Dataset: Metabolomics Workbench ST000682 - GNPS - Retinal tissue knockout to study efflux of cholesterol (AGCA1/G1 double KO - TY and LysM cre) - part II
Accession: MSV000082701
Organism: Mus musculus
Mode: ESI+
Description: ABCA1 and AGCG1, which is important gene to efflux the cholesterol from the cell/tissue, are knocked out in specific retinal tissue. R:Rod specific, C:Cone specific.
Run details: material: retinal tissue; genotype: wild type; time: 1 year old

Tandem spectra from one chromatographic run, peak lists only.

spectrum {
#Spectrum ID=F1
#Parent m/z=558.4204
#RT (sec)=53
MZ,Rel. Int.
558.419,79
551.263,42
551.142,11
551.119,5
541.391,15
529.210,18
524.261,10
507.226,5
493.218,6
491.125,25
473.149,36
453.167,37
451.163,100
435.156,13
433.154,10
415.249,5
409.176,10
395.102,15
387.194,6
377.094,5
331.131,10
133.086,9
}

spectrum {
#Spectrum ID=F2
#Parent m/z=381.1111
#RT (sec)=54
MZ,Rel. Int.
381.109,93
343.217,3
343.145,10
302.144,2
251.122,2
163.075,100
133.064,3
}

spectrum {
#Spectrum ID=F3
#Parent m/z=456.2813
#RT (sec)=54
MZ,Rel. Int.
451.304,5
451.283,7
451.234,6
451.162,100
434.182,10
433.154,8
395.098,23
387.196,5
385.196,6
381.109,54
377.088,10
331.131,17
321.024,4
251.129,28
175.013,7
165.030,4
156.138,5
133.066,8
119.086,6
88.113,10
60.065,5
59.063,34
}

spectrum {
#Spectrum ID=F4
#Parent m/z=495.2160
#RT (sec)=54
MZ,Rel. Int.
495.213,100
493.651,1
457.339,2
457.253,36
457.203,1
457.173,4
456.263,14
456.171,15
451.295,2
451.204,2
451.163,11
437.199,1
435.154,3
395.101,2
387.188,1
385.205,1
381.108,6
377.084,1
331.131,2
251.126,2
161.131,6
133.101,2
}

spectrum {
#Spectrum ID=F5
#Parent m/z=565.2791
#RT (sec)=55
MZ,Rel. Int.
565.281,40
509.218,7
495.215,100
457.258,20
457.178,3
456.259,6
456.170,8
451.211,2
451.172,6
435.153,4
381.111,3
59.063,6
}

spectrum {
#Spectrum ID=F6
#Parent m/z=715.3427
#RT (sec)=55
MZ,Rel. Int.
715.341,9
565.377,2
565.277,53
509.217,7
495.211,90
457.252,15
457.167,3
456.281,2
456.256,4
456.173,7
451.158,3
437.191,100
437.143,3
435.153,4
301.139,6
}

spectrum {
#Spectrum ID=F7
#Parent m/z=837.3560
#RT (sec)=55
MZ,Rel. Int.
837.368,26
715.343,8
652.537,7
565.280,22
509.219,3
495.212,51
457.251,5
456.166,2
453.165,100
439.201,4
438.196,4
437.193,98
423.155,68
422.196,3
301.140,6
}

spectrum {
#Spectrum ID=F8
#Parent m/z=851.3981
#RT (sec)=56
MZ,Rel. Int.
851.398,26
837.368,3
495.214,4
453.167,19
437.192,100
423.155,8
}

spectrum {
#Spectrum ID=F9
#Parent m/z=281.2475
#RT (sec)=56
MZ,Rel. Int.
281.246,5
261.115,4
207.092,6
151.028,36
150.025,32
149.023,18
135.079,16
133.064,100
119.087,2
107.086,4
97.102,2
}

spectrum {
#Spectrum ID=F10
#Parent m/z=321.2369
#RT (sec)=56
MZ,Rel. Int.
321.240,100
299.259,8
281.267,2
281.246,7
281.214,5
281.176,5
281.164,6
281.139,26
275.155,5
261.136,3
261.109,2
245.221,5
207.091,8
199.165,3
151.027,41
150.024,36
149.023,25
145.102,3
135.080,9
133.064,64
128.067,2
119.086,3
}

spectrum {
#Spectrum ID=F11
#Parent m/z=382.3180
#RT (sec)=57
MZ,Rel. Int.
382.319,4
365.290,8
365.137,100
360.178,2
343.154,12
239.148,2
163.074,23
}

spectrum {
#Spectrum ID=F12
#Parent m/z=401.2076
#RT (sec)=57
MZ,Rel. Int.
401.206,18
382.313,6
382.206,2
382.115,19
365.291,9
365.138,100
345.137,2
343.153,11
239.154,2
188.117,4
187.112,3
163.075,11
134.068,3
133.064,4
119.087,2
88.113,6
59.062,49
}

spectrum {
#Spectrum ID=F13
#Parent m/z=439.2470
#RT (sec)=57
MZ,Rel. Int.
439.248,11
402.281,2
402.228,9
401.212,6
385.205,28
382.118,4
367.188,4
365.293,3
365.138,22
343.150,2
261.113,12
251.128,88
235.129,6
171.115,3
133.064,100
119.085,42
}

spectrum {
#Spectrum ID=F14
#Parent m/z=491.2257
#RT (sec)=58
MZ,Rel. Int.
484.383,4
484.308,19
478.323,100
461.221,3
439.190,2
434.259,5
251.126,3
59.062,7
}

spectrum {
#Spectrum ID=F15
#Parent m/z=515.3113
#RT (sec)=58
MZ,Rel. Int.
515.312,100
498.370,2
491.299,10
491.236,11
484.382,3
484.306,13
478.323,68
461.218,2
449.285,2
439.198,3
434.258,4
251.126,2
119.085,1
59.062,35
}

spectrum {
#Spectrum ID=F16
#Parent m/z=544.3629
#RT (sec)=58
MZ,Rel. Int.
544.365,62
515.313,100
491.302,6
491.233,6
484.303,8
478.324,38
88.112,19
}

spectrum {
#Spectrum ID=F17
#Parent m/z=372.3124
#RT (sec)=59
MZ,Rel. Int.
372.312,69
355.287,3
355.107,3
337.180,5
313.239,5
301.142,100
133.064,4
85.029,5
60.083,3
59.062,12
}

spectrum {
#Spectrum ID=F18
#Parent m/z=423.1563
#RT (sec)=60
MZ,Rel. Int.
423.157,100
406.163,4
399.325,7
399.251,4
399.196,21
372.313,17
372.247,2
372.209,2
355.276,1
350.105,3
349.092,1
343.131,24
338.967,1
337.177,2
317.114,3
301.141,9
294.035,1
287.070,4
283.112,2
235.145,1
227.047,3
175.016,2
}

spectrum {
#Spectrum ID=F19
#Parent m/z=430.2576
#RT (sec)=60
MZ,Rel. Int.
430.255,14
423.329,3
423.259,3
423.156,100
413.195,3
406.164,4
399.325,3
399.255,2
399.204,4
399.185,3
372.310,7
350.106,3
343.129,11
301.139,3
279.125,3
133.064,7
119.086,3
88.113,19
}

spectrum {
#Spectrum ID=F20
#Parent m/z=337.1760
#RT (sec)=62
MZ,Rel. Int.
304.300,19
304.226,3
279.093,3
274.273,100
256.264,6
212.238,3
187.111,6
159.116,7
133.064,18
119.087,3
59.063,79
}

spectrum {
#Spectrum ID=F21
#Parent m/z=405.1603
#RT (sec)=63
MZ,Rel. Int.
398.327,100
398.282,3
398.205,84
397.052,3
388.193,3
381.252,5
371.197,14
349.119,3
349.100,2
343.228,3
339.249,3
337.212,7
337.178,5
293.034,3
264.130,10
263.128,5
207.095,3
187.116,2
135.080,5
134.069,3
133.064,11
119.085,4
}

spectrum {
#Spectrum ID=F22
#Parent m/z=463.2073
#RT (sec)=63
MZ,Rel. Int.
463.213,28
433.184,3
405.284,12
405.250,9
405.224,17
405.166,43
405.135,4
398.327,100
398.205,75
371.256,3
371.198,15
363.249,3
349.101,3
339.248,4
337.218,7
337.181,10
274.289,3
264.127,7
263.131,9
175.016,4
133.063,6
59.062,9
}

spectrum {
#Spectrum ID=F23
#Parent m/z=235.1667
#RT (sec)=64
MZ,Rel. Int.
235.163,24
218.111,7
217.158,4
205.132,12
179.109,15
163.063,6
159.081,3
149.044,6
149.022,100
147.081,6
135.113,14
133.064,10
131.088,6
129.064,4
123.045,3
119.080,3
57.071,15
}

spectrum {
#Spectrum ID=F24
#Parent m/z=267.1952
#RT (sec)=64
MZ,Rel. Int.
263.241,5
263.197,3
263.127,21
262.991,4
239.145,7
235.167,13
235.104,2
211.110,26
205.127,3
179.112,3
179.045,4
155.046,40
149.023,4
135.079,2
133.067,7
132.151,2
98.985,100
80.977,2
57.073,4
}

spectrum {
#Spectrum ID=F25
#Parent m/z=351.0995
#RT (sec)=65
MZ,Rel. Int.
351.100,56
335.226,4
335.126,100
330.180,2
319.223,2
313.145,32
205.086,10
149.024,15
}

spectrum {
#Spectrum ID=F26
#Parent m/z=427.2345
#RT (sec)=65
MZ,Rel. Int.
427.238,42
351.267,3
351.207,5
351.099,78
335.216,6
335.125,100
319.222,2
313.143,33
205.086,10
193.070,3
149.022,8
119.085,4
59.063,34
}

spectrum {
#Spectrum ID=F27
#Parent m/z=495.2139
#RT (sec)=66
MZ,Rel. Int.
495.218,64
477.226,2
427.322,3
427.307,4
427.234,92
427.177,4
395.188,2
351.254,7
351.207,5
351.098,87
335.260,4
335.251,2
335.125,100
330.178,3
313.145,45
299.211,3
263.191,2
205.089,8
184.086,2
184.072,5
149.022,5
119.086,4
}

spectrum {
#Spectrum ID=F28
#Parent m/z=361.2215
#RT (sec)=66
MZ,Rel. Int.
318.300,100
318.246,2
318.117,12
312.228,3
301.263,6
301.228,3
265.254,2
256.264,29
185.084,3
164.076,4
163.075,4
129.020,5
59.063,2
}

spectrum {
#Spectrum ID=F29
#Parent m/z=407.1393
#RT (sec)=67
MZ,Rel. Int.
361.320,3
361.263,4
361.235,9
361.183,6
361.154,6
361.126,2
344.162,4
318.300,100
318.137,3
318.118,10
301.252,4
300.296,3
283.256,3
265.245,2
259.148,2
256.262,21
185.078,3
164.079,5
163.074,10
}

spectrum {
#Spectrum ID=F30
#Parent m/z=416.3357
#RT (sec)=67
MZ,Rel. Int.
416.332,30
407.275,7
407.234,8
407.153,39
399.247,4
399.216,4
399.199,13
367.252,3
361.239,6
349.235,3
318.300,69
318.115,9
301.265,5
264.134,6
263.122,3
256.265,17
136.083,9
135.079,11
133.064,7
129.055,5
120.089,61
119.085,100
}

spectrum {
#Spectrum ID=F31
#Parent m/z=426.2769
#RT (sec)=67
MZ,Rel. Int.
426.278,23
416.335,82
416.273,8
416.210,87
409.277,14
407.305,11
407.270,13
407.195,10
407.165,28
407.137,27
399.242,16
399.206,36
381.335,8
361.250,8
343.130,13
318.302,100
256.263,27
135.080,15
133.065,18
120.090,9
119.085,26
88.114,13
}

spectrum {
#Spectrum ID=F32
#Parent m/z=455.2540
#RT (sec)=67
MZ,Rel. Int.
455.256,16
448.341,100
416.340,3
416.214,6
318.299,4
59.063,22
}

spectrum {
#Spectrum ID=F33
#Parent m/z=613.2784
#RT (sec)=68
MZ,Rel. Int.
596.168,10
579.299,15
494.322,16
494.240,5
478.322,34
434.258,2
335.126,18
301.141,100
}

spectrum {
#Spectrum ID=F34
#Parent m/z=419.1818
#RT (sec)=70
MZ,Rel. Int.
419.184,76
399.332,7
399.251,100
397.200,85
317.115,5
299.162,27
265.138,2
264.135,2
263.128,17
209.114,2
208.106,3
207.102,12
199.113,2
199.074,19
171.119,3
149.023,2
136.085,2
59.062,2
}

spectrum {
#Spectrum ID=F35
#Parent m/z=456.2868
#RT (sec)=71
MZ,Rel. Int.
456.287,70
440.359,35
440.279,6
435.307,2
435.155,100
423.337,30
419.270,3
419.182,40
399.251,26
399.209,6
397.200,27
299.173,2
299.160,4
283.171,8
263.132,3
177.106,2
156.137,24
133.086,3
127.074,2
119.086,5
88.112,3
59.063,23
}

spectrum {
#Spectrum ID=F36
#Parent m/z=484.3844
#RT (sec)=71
MZ,Rel. Int.
484.383,46
467.363,34
456.284,100
456.175,12
440.361,29
440.323,5
440.272,6
435.159,76
423.334,26
419.281,4
419.182,38
399.251,26
397.201,34
327.201,5
299.158,5
283.175,8
273.246,5
263.128,5
177.115,6
156.138,34
133.086,10
88.112,16
}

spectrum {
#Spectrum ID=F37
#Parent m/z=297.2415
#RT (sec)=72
MZ,Rel. Int.
297.242,14
291.227,11
291.183,13
280.175,6
280.151,13
279.228,14
272.257,100
272.187,9
255.240,15
255.224,18
230.247,11
223.134,11
212.237,60
205.098,9
177.055,12
150.027,72
149.132,9
149.022,86
133.060,6
121.028,8
119.091,7
57.074,8
}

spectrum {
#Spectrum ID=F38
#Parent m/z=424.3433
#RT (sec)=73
MZ,Rel. Int.
424.342,100
407.175,2
337.261,2
337.215,11
337.184,2
337.166,2
337.106,1
317.287,2
317.114,23
304.192,2
301.140,34
300.265,3
282.250,1
279.093,2
272.259,2
239.147,2
212.233,1
187.108,1
159.115,1
144.100,2
133.089,2
85.030,5
}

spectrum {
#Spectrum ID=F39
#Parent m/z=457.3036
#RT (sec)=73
MZ,Rel. Int.
457.299,13
424.340,100
424.235,3
351.091,3
337.212,7
317.116,14
301.141,17
161.133,7
133.101,2
119.087,2
59.063,13
}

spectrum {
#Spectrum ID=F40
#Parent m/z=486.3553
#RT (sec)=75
MZ,Rel. Int.
486.354,11
460.357,4
460.279,4
460.262,5
443.272,4
425.346,36
425.235,18
419.187,7
415.214,6
397.198,21
387.191,4
309.169,18
291.159,17
263.126,6
249.111,100
233.119,5
231.100,23
187.112,7
177.127,4
135.081,6
133.064,64
88.113,10
}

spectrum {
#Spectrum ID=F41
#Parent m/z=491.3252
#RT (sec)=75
MZ,Rel. Int.
491.323,100
486.357,11
486.293,5
460.332,5
460.269,11
460.215,3
425.343,23
425.235,13
419.187,5
397.201,11
383.182,4
309.171,10
291.160,12
263.129,6
249.111,44
233.116,3
231.102,12
201.125,5
187.112,3
184.074,23
177.125,4
133.064,6
}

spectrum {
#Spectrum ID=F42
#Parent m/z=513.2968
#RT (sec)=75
MZ,Rel. Int.
513.300,27
491.320,100
491.245,6
491.188,4
486.361,6
486.304,3
460.264,5
431.175,5
425.345,11
425.299,3
425.237,5
425.221,4
415.221,3
397.199,6
309.167,2
308.265,2
291.159,4
263.126,3
249.111,19
231.106,4
184.073,21
59.063,16
}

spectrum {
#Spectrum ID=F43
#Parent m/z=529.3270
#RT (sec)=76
MZ,Rel. Int.
529.324,72
513.414,8
513.301,46
513.170,5
491.324,100
491.242,4
486.368,6
486.341,4
469.279,5
460.263,12
454.222,5
425.346,13
425.237,4
419.176,5
397.195,4
388.287,5
375.110,4
309.175,6
249.114,17
231.104,6
184.073,19
59.063,30
}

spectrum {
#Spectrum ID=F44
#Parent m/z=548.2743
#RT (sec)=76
MZ,Rel. Int.
548.270,57
529.328,100
529.267,4
513.296,40
505.250,6
505.229,19
491.326,85
491.238,5
486.350,5
471.281,4
460.276,4
425.351,14
425.257,7
425.153,4
415.215,4
407.254,11
397.199,5
388.294,8
291.159,4
249.115,13
184.073,9
164.008,6
}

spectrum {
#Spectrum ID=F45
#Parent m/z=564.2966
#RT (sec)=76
MZ,Rel. Int.
564.298,20
548.387,6
548.275,100
547.265,20
529.321,74
521.199,9
513.297,32
505.234,30
503.208,6
491.323,67
487.226,9
460.273,8
425.346,9
425.246,6
413.196,51
407.252,10
385.275,9
279.119,19
249.114,8
184.072,6
133.063,59
119.086,14
}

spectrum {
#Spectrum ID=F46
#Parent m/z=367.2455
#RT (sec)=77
MZ,Rel. Int.
352.305,16
352.227,13
335.280,66
314.340,12
314.272,21
314.231,14
314.211,33
297.240,18
279.233,22
279.173,61
261.164,36
249.160,54
249.111,31
205.087,11
195.119,21
191.103,11
179.091,11
150.021,10
149.027,11
133.065,13
89.115,34
88.112,100
}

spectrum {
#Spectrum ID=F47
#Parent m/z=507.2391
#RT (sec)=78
MZ,Rel. Int.
501.392,3
501.299,28
448.340,100
448.227,2
431.176,44
375.114,7
335.179,2
319.045,3
223.049,2
59.062,3
}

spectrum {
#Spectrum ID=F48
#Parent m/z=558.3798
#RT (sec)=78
MZ,Rel. Int.
507.331,5
507.228,9
507.176,3
507.108,3
501.378,7
501.292,32
448.343,100
431.321,3
431.175,54
375.110,9
335.180,3
319.055,4
223.051,3
133.086,2
88.113,9
}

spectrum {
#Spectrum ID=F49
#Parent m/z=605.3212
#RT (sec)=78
MZ,Rel. Int.
605.322,100
558.427,6
558.385,34
558.329,3
558.290,7
507.387,3
507.346,5
507.311,3
507.268,10
507.222,7
501.375,2
501.345,3
501.297,28
501.268,4
501.199,2
448.340,87
431.265,2
431.172,50
375.110,10
319.047,3
223.052,4
59.062,27
}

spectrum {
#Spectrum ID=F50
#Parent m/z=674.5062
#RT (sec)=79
MZ,Rel. Int.
674.508,45
657.475,7
634.454,100
634.391,5
634.361,6
630.479,62
630.340,6
617.432,16
613.472,4
613.452,3
605.424,3
605.322,34
558.413,4
558.379,6
501.297,9
459.286,4
448.344,19
431.186,8
247.202,3
243.235,3
177.111,7
133.087,6
}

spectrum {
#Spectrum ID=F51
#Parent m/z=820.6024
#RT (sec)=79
MZ,Rel. Int.
820.600,100
803.577,2
674.499,31
674.302,2
657.485,4
635.386,10
634.449,40
634.374,6
630.477,23
617.422,3
617.396,2
613.458,1
613.439,1
605.323,12
558.374,4
491.291,1
459.280,2
448.344,7
431.175,4
291.231,2
177.112,5
133.085,5
}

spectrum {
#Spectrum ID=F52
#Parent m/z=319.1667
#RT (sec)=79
MZ,Rel. Int.
319.166,100
173.130,11
133.100,5
124.083,7
119.093,9
59.069,3
59.062,2
}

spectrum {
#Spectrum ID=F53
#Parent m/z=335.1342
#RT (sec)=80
MZ,Rel. Int.
335.130,41
332.330,100
332.244,3
332.227,14
332.182,3
331.286,3
319.242,7
319.228,6
319.169,47
319.111,10
315.143,8
297.283,6
284.231,2
283.218,2
240.266,12
221.132,5
212.237,9
210.130,4
149.136,6
149.062,23
149.020,6
131.083,3
}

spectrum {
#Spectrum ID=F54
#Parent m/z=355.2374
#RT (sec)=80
MZ,Rel. Int.
335.272,16
335.232,5
335.215,2
335.178,3
335.128,54
332.327,100
332.230,8
332.192,4
319.174,23
319.120,11
319.038,3
315.249,3
315.136,8
302.219,3
240.267,8
221.123,12
203.134,5
153.092,2
149.060,7
133.065,11
119.085,3
59.063,35
}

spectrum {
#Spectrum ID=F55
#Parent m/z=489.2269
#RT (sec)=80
MZ,Rel. Int.
489.227,20
472.270,5
416.209,4
392.368,2
391.282,6
391.144,3
371.292,2
371.198,100
370.020,2
332.327,3
215.085,7
159.018,8
149.023,18
136.083,2
135.080,2
120.091,4
119.086,10
59.063,26
}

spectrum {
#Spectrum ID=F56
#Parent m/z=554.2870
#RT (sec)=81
MZ,Rel. Int.
554.289,57
542.427,100
542.361,7
542.332,10
526.370,3
526.290,98
525.394,23
508.302,4
508.278,8
489.337,3
489.234,13
415.216,3
413.268,80
385.276,45
371.227,13
371.201,32
354.280,5
327.201,3
227.197,3
177.113,4
133.089,6
131.085,3
}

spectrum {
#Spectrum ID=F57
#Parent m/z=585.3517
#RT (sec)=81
MZ,Rel. Int.
585.354,51
554.424,11
554.388,3
554.291,66
542.427,72
542.341,14
542.220,5
526.446,2
526.291,61
526.185,3
525.400,9
508.275,5
489.226,12
473.267,3
472.275,5
413.270,100
385.274,27
371.209,39
177.111,4
171.148,4
113.097,3
59.063,12
}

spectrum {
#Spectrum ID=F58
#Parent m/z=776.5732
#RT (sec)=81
MZ,Rel. Int.
776.571,100
759.557,1
722.503,30
705.483,3
591.353,9
586.449,19
586.351,4
586.235,2
585.357,3
585.243,1
585.217,3
569.428,3
554.289,4
542.435,3
526.291,5
525.396,2
415.254,2
413.273,5
385.273,2
371.224,1
177.110,4
133.085,5
}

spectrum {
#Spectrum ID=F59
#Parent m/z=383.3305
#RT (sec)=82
MZ,Rel. Int.
383.330,97
317.223,5
317.186,11
317.114,100
313.222,6
313.137,19
301.140,33
274.978,7
271.151,11
249.152,11
247.234,5
239.200,4
231.100,4
205.082,26
165.125,4
157.102,4
149.024,43
145.105,5
133.064,9
131.083,5
119.086,13
59.065,9
}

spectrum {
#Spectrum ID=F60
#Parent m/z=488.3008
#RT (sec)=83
MZ,Rel. Int.
488.300,7
471.281,13
454.373,21
454.172,21
437.352,14
415.210,12
400.342,100
383.329,8
341.268,5
317.113,3
283.178,14
281.139,2
177.115,2
135.079,4
133.086,2
119.085,19
}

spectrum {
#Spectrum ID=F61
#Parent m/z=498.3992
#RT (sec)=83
MZ,Rel. Int.
498.400,58
496.416,3
496.336,100
488.372,2
488.305,4
481.376,18
478.317,3
471.281,11
454.370,14
454.173,12
437.349,5
415.210,9
400.344,47
341.271,2
327.201,15
317.110,3
287.258,2
283.176,5
184.073,95
177.112,5
133.086,10
89.060,3
}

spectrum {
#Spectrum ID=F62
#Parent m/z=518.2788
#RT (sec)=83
MZ,Rel. Int.
518.276,8
498.400,100
498.323,7
496.340,89
488.310,10
481.394,6
481.369,25
471.273,10
454.367,7
454.168,17
415.211,11
400.341,38
381.297,8
327.200,23
283.185,6
184.071,54
177.113,5
159.066,15
146.979,4
133.083,4
119.086,4
88.112,16
}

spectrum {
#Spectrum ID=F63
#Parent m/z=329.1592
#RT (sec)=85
MZ,Rel. Int.
329.162,70
309.241,79
309.200,64
309.181,100
309.120,32
304.188,24
252.996,43
249.182,32
231.100,55
193.125,19
187.115,97
177.134,24
174.994,27
161.130,17
159.119,46
157.007,17
151.117,20
133.103,42
133.068,20
129.018,46
83.091,17
59.063,61
}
